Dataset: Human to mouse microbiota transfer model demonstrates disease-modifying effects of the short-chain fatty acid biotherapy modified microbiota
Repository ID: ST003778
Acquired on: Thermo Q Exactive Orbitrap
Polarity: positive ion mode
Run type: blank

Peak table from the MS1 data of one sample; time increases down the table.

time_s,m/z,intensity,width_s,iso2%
825,146.106,8.6e4,13,-
826,238.144,1.1e5,17,-
826,105.074,1.0e5,20,-
826,270.896,9.9e4,17,-
826,169.048,9.1e4,22,-
827,277.731,1.8e5,12,-
827,679.452,9.5e4,18,-
827,222.124,8.3e4,57,-
828,212.135,1.3e5,6,-
828,111.056,1.2e5,32,-
828,360.182,8.7e4,9,-
828,173.129,8.6e4,14,-
829,732.798,1.2e5,24,-
829,861.776,8.9e4,7,-
829,187.145,8.9e4,7,-
829,147.085,8.8e4,10,-
830,152.033,1.2e5,19,-
830,1030.779,1.2e5,8,-
830,500.860,9.4e4,5,-
830,240.144,9.1e4,8,-
831,118.098,3.3e5,55,-
831,102.034,2.2e5,13,-
831,212.068,1.9e5,7,-
831,340.327,1.7e5,8,-
831,340.204,1.6e5,7,-
831,122.547,1.3e5,29,-
831,766.803,1.1e5,16,-
831,151.626,1.0e5,27,-
832,620.823,1.2e5,10,-
832,166.975,9.1e4,7,-
832,379.238,8.6e4,7,-
834,342.266,1.3e5,31,-
834,145.115,9.1e4,36,-
834,608.795,8.2e4,11,-
835,546.795,1.8e5,59,-
835,480.822,1.5e5,28,-
835,222.136,1.4e5,78,-
835,636.786,1.4e5,29,-
835,758.821,1.1e5,11,-
835,149.118,1.1e5,32,-
836,173.081,9.6e4,39,-
836,342.136,9.0e4,7,-
836,252.109,8.4e4,7,-
837,198.077,9.6e4,9,-
837,242.223,9.0e4,13,-
837,294.207,8.5e4,16,-
838,118.050,1.0e5,12,-
838,130.108,9.1e4,7,-
838,396.219,8.4e4,7,-
838,185.129,8.2e4,15,-
839,413.792,1.2e5,20,-
839,194.109,8.5e4,7,-
840,652.759,1.1e5,16,-
840,816.780,9.2e4,10,-
840,216.160,8.4e4,11,-
841,205.069,3.4e5,17,-
841,339.265,1.2e5,25,-
841,148.040,9.1e4,11,-
842,334.866,2.7e5,56,-
842,250.189,9.6e4,25,-
843,418.849,1.5e5,71,-
843,307.213,1.1e5,20,-
843,679.573,8.5e4,15,-
843,357.283,8.3e4,57,-
843,115.087,8.3e4,17,-
844,414.851,1.7e5,36,-
844,148.108,1.6e5,30,-
844,223.131,9.0e4,6,-
845,308.886,3.9e5,88,-
845,138.106,1.4e5,35,-
845,227.153,9.3e4,14,-
845,114.066,9.3e4,26,-
845,226.181,8.5e4,14,-
845,348.257,8.5e4,19,-
845,626.831,8.5e4,11,-
846,374.858,3.4e5,84,-
846,233.915,1.2e5,118,-
846,558.815,8.5e4,7,-
846,184.145,8.3e4,8,-
847,145.097,1.2e5,86,-
847,482.819,9.5e4,8,-
847,208.939,9.0e4,24,-
848,440.830,2.3e5,74,-
848,131.095,1.6e5,43,-
848,235.118,1.1e5,5,-
849,456.353,1.3e5,35,-
849,480.852,1.3e5,30,-
849,215.176,1.2e5,38,-
849,252.917,1.2e5,67,-
849,542.853,9.4e4,36,-
849,250.189,8.3e4,7,-
850,172.097,1.1e5,59,-
850,454.847,9.5e4,14,-
850,398.325,9.0e4,7,-
850,352.877,1.7e5,61,-
850,564.833,1.1e5,62,-
850,235.913,1.1e5,25,-
851,900.760,9.6e4,17,-
851,242.223,9.4e4,30,-
851,816.779,8.7e4,8,-
852,236.114,1.1e5,34,-
852,373.258,8.8e4,9,-
853,340.182,1.2e5,10,-
853,295.170,1.0e5,24,-
853,679.452,9.4e4,71,-
853,105.074,9.4e4,13,-
853,174.113,8.8e4,24,-
854,149.118,8.4e4,37,-
855,277.731,1.4e5,9,-
855,111.044,1.0e5,181,-
855,332.869,9.0e4,11,-
855,326.281,8.9e4,10,-
856,157.170,4.1e5,80,-
856,161.104,2.8e5,56,-
856,148.040,1.3e5,30,-
856,398.873,1.0e5,25,-
857,340.226,2.6e5,61,-
857,358.880,1.6e5,44,-
857,225.197,1.4e5,37,-
857,227.199,1.0e5,10,-
857,396.868,1.0e5,48,-
857,187.145,9.1e4,21,-
857,147.085,8.9e4,23,-
857,682.520,8.8e4,15,-
857,304.249,8.6e4,45,-
858,509.278,8.7e4,13,-
858,197.129,8.4e4,22,-
858,142.051,8.3e4,18,-
859,292.909,3.0e5,96,-
860,240.133,9.6e4,9,-
861,186.074,3.4e5,99,-
861,340.338,1.7e5,10,-
861,648.817,1.2e5,12,-
861,453.239,1.1e5,8,-
861,262.144,1.0e5,10,-
861,148.061,9.5e4,14,-
861,212.034,8.5e4,17,-
862,88.076,2.1e5,11,-
862,113.090,1.0e5,90,-
863,453.278,1.3e5,13,-
863,493.813,1.1e5,20,-
864,129.103,1.1e5,58,-
864,238.144,1.0e5,78,-
864,348.258,9.9e4,27,-
864,125.081,9.5e4,5,-
864,256.166,9.5e4,16,-
864,147.113,9.0e4,12,-
866,153.078,8.4e4,16,-
866,244.202,2.8e5,98,-
866,147.984,9.6e4,16,-
866,178.904,8.9e4,9,-
866,393.313,8.5e4,9,-
866,202.192,8.5e4,23,-
866,113.108,8.4e4,26,-
867,203.107,1.1e5,64,-
867,121.966,8.9e4,77,-
868,413.791,1.2e5,38,-
868,157.098,1.1e5,43,-
868,155.107,9.1e4,16,-
868,156.991,8.9e4,27,-
869,226.937,2.9e5,84,-
869,198.039,2.0e5,19,-
869,100.112,2.0e5,91,-
869,260.013,1.2e5,20,-
869,379.238,1.2e5,78,-
869,173.081,1.0e5,29,-
870,116.107,1.1e5,47,-
871,198.186,1.1e5,28,-
871,294.207,9.6e4,8,-
871,275.005,9.0e4,26,-
871,256.082,8.7e4,10,-
871,115.123,8.7e4,25,-
871,240.144,8.6e4,78,-
872,169.040,2.5e5,14,-
872,368.843,1.1e5,56,-
872,325.985,9.3e4,18,-
873,90.055,2.1e5,66,-
873,120.066,1.5e5,62,-
873,302.566,1.2e5,20,-
873,212.138,1.2e5,7,-
873,277.732,1.0e5,25,-
873,252.109,9.6e4,24,-
874,212.079,3.1e5,16,-
874,326.884,8.8e4,25,-
875,212.058,2.9e5,6,-
875,340.182,1.9e5,12,-
875,124.073,1.4e5,18,-
875,434.814,1.3e5,22,-
875,174.161,1.3e5,31,-
875,147.058,1.2e5,23,-
875,142.051,1.1e5,103,-
875,347.032,1.0e5,17,-
875,221.118,9.4e4,55,-
875,632.849,8.5e4,7,-
876,307.213,1.1e5,10,-
876,212.176,1.0e5,53,-
877,304.071,1.3e5,11,-
877,227.139,1.0e5,9,-
877,255.145,8.7e4,79,-
878,164.085,3.4e5,22,-
